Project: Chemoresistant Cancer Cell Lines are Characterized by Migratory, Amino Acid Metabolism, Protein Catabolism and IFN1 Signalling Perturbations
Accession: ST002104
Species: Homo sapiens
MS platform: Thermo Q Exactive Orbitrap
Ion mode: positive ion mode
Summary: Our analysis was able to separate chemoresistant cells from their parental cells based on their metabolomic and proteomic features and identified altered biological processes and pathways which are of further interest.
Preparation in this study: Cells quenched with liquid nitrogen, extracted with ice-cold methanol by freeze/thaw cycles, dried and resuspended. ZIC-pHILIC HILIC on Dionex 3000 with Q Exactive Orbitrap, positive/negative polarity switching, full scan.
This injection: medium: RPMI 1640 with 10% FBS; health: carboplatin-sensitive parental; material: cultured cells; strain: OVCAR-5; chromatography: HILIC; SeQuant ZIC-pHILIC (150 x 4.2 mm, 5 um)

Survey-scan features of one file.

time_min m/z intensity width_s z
5.15 238.1070 9.1e5 9 -
5.15 219.1589 9.1e5 5 -
5.15 239.1494 7.5e5 7 -
5.15 146.9327 7.5e5 27 -
5.15 145.8691 6.9e5 14 -
5.17 226.1061 8.0e5 10 -
5.17 241.1414 7.0e5 7 -
5.17 167.1065 5.8e5 14 -
5.18 190.0536 2.8e6 9 -
5.18 147.9775 2.1e6 117 -
5.18 204.0687 1.1e6 14 -
5.18 239.1389 7.9e5 39 -
5.18 130.0862 7.9e5 24 -
5.18 252.1443 6.5e5 5 -
5.20 144.9978 3.2e6 31 -
5.20 144.9361 1.7e6 60 -
5.20 145.0304 1.4e6 23 -
5.20 212.1491 1.3e6 9 -
5.20 146.9962 1.3e6 15 -
5.20 425.1372 7.4e5 7 -
5.20 185.1176 6.3e5 8 -
5.21 145.0009 2.6e6 18 -
5.21 282.2791 1.2e6 12 -
5.21 173.1284 9.4e5 11 -
5.21 194.1176 9.2e5 45 -
5.21 579.9691 6.8e5 14 -
5.21 156.1386 6.8e5 13 -
5.23 91.0542 1.8e6 8 -
5.23 395.2152 1.6e6 34 -
5.23 162.9845 1.2e6 27 -
5.23 186.1239 1.0e6 49 -
5.23 478.1083 8.9e5 6 -
5.23 90.0914 6.3e5 57 -
5.23 103.9517 6.0e5 7 -
5.24 144.0657 1.5e6 26 -
5.24 160.0968 1.3e6 28 -
5.24 224.1281 1.3e6 37 -
5.24 418.2910 1.2e6 14 -
5.24 95.0604 1.0e6 63 -
5.24 137.0710 1.0e6 25 -
5.24 222.0794 7.1e5 10 -
5.24 581.9667 6.5e5 12 -
5.26 112.0870 3.4e6 66 -
5.26 267.1452 1.9e6 8 -
5.26 136.0756 1.9e6 16 -
5.26 104.0707 1.6e6 76 -
5.26 348.7729 1.4e6 18 -
5.26 355.2228 1.3e6 20 -
5.26 146.9706 1.3e6 8 -
5.26 253.9905 1.2e6 38 -
5.26 190.1076 1.0e6 13 -
5.26 172.1163 8.7e5 15 -
5.26 150.1124 8.5e5 41 -
5.26 299.1047 6.3e5 7 -
5.26 341.3054 5.8e5 8 -
5.29 145.0060 1.7e6 6 -
5.30 168.1229 1.5e6 39 -
5.30 161.0793 1.1e6 21 -
5.30 121.9581 1.0e6 20 -
5.30 301.2931 9.3e5 60 -
5.30 144.1024 8.2e5 29 -
5.30 164.9816 7.4e5 34 -
5.32 144.9727 3.4e6 13 -
5.32 228.1790 2.2e6 46 -
5.32 146.9681 1.7e6 13 -
5.32 235.8883 8.5e5 18 -
5.32 146.9333 7.2e5 22 -
5.32 182.0813 6.6e5 9 -
5.32 166.9804 5.9e5 16 -
5.35 144.9658 2.7e6 27 -
5.35 208.0638 2.3e6 40 -
5.35 250.0508 1.3e6 29 -
5.35 132.9647 1.2e6 72 -
5.37 141.1136 2.8e6 72 -
5.37 215.0353 1.6e6 84 -
5.37 808.5822 1.0e6 19 -
5.37 87.3997 5.7e5 19 -
5.38 235.0803 7.4e5 62 -
5.38 114.0957 6.4e5 17 -
5.40 298.2740 1.2e6 30 -
5.40 156.0767 7.0e5 14 -
5.41 217.0333 9.3e5 48 -
5.43 210.8988 1.3e6 83 -
5.43 326.8230 5.6e5 10 -
5.44 104.9590 8.8e5 59 -
5.44 214.0999 8.2e5 43 -
5.44 768.5875 7.9e5 35 -
5.46 144.9666 2.1e6 21 -
5.46 616.4064 7.1e5 39 -
5.47 211.1078 1.9e6 42 -
5.47 144.9388 1.3e6 16 -
5.47 206.0845 5.9e5 5 -
5.49 145.0066 1.7e6 5 -
5.49 119.0896 5.9e5 28 -
5.52 174.0219 9.6e5 26 -
5.53 151.0967 2.8e6 46 -
5.53 132.1019 1.3e6 104 -
5.53 242.7921 1.0e6 25 -
5.53 128.9535 8.3e5 38 -
5.55 233.9392 1.0e6 31 -
5.55 235.9377 9.6e5 10 -
5.55 773.6240 6.8e5 39 -
5.56 340.2381 5.8e5 12 -
5.58 123.9645 2.5e6 82 -
5.58 146.9996 2.0e6 16 -
5.58 146.9578 1.9e6 4 -
5.58 212.8972 1.2e6 64 -
5.58 233.9534 9.3e5 16 -
5.58 180.0900 5.9e5 25 -
5.59 298.1144 5.5e5 9 -
5.62 356.2794 8.5e5 28 -
5.62 116.0708 6.7e5 99 -
5.62 331.8130 5.7e5 9 -
5.62 310.1297 5.5e5 12 -
5.64 138.0662 8.6e5 37 -
5.67 173.1283 7.0e5 14 -
5.68 509.1852 1.1e6 17 -
5.68 359.3157 6.1e5 5 -
5.70 180.0657 2.8e6 30 -
5.70 176.0377 2.6e6 36 -
5.70 355.0633 2.5e6 42 -
5.70 295.0170 1.2e6 34 -
5.70 422.7441 7.8e5 29 -
5.70 255.9886 6.9e5 36 -
5.70 351.9568 5.8e5 6 -
5.70 105.0335 5.4e5 25 -
5.71 196.0583 6.5e5 14 -
5.71 172.0967 5.5e5 8 -
5.73 192.1385 1.0e6 33 -
5.73 147.0293 7.5e5 15 -
5.75 298.0791 6.7e5 33 -
5.76 147.0264 8.6e5 100 -
5.76 356.0670 7.4e5 31 -
5.78 147.0029 1.9e6 11 -
5.78 144.9571 1.3e6 16 -
5.78 151.8616 8.5e5 61 -
5.78 235.9584 8.4e5 12 -
5.78 233.9598 8.0e5 12 -
5.79 144.9632 3.1e6 9 -
5.79 114.0550 1.3e6 31 -
5.79 233.8760 7.8e5 9 -
5.79 224.9143 6.7e5 18 -
5.79 376.7474 5.7e5 15 -
5.81 235.9377 9.4e5 8 -
5.81 326.8231 6.5e5 8 -
5.81 146.9316 5.7e5 7 -
5.82 244.8784 2.2e6 59 -
5.82 242.8805 2.2e6 56 -
5.82 360.0183 1.7e6 26 -
5.82 335.8092 7.0e5 33 -
5.82 341.7636 6.4e5 13 -
5.84 240.7937 7.5e5 70 -
5.84 424.7417 6.9e5 15 -
5.87 153.8595 7.2e5 102 -
5.87 745.5921 5.8e5 7 -
5.88 144.9382 1.6e6 20 -
5.88 333.8113 1.0e6 51 -
5.88 331.8127 7.0e5 49 -
5.88 174.0555 6.5e5 20 -
5.90 748.6119 5.6e5 27 -
5.91 233.9240 8.3e5 11 -
5.93 146.9607 1.9e6 4 -
5.93 146.9961 1.2e6 25 -
5.93 362.0169 8.0e5 15 -
5.94 136.0617 1.7e6 41 -
5.96 329.8448 5.9e5 7 -
5.99 146.9682 1.7e6 14 -
6.00 148.0429 2.0e6 35 -
6.00 196.8840 1.9e6 107 -
6.00 412.7831 1.9e6 75 -
6.00 246.8762 1.1e6 43 -
6.00 233.9392 1.0e6 12 -
6.00 316.2838 5.6e5 10 -
6.02 144.9348 1.6e6 25 -
6.02 375.0986 1.4e6 18 -
6.02 146.9347 7.6e5 52 -
6.02 298.0792 6.5e5 5 -
6.02 233.9530 5.7e5 5 -
6.02 221.0344 5.5e5 12 -
6.06 167.0929 2.6e6 36 -
6.08 354.1196 1.4e6 14 -
6.08 235.9377 9.1e5 7 -
6.08 301.2931 5.7e5 12 -
6.11 424.7419 7.4e5 18 -
6.11 734.5658 6.4e5 18 -
6.14 145.0306 1.1e6 17 -
6.15 144.9376 1.4e6 32 -
6.15 324.8060 7.0e5 12 -
6.15 233.8754 6.0e5 9 -
6.17 145.0044 2.6e6 7 -
6.17 146.9603 1.3e6 7 -
6.17 146.9329 6.0e5 53 -
6.19 144.9665 1.4e6 5 -
6.19 814.6299 8.7e5 36 -
6.19 279.1590 7.5e5 87 -
6.19 376.3420 7.2e5 15 -
6.20 416.7791 2.4e6 79 -
6.20 144.9730 2.1e6 8 -
6.20 190.0897 7.0e5 12 -
6.20 331.7240 5.8e5 40 -
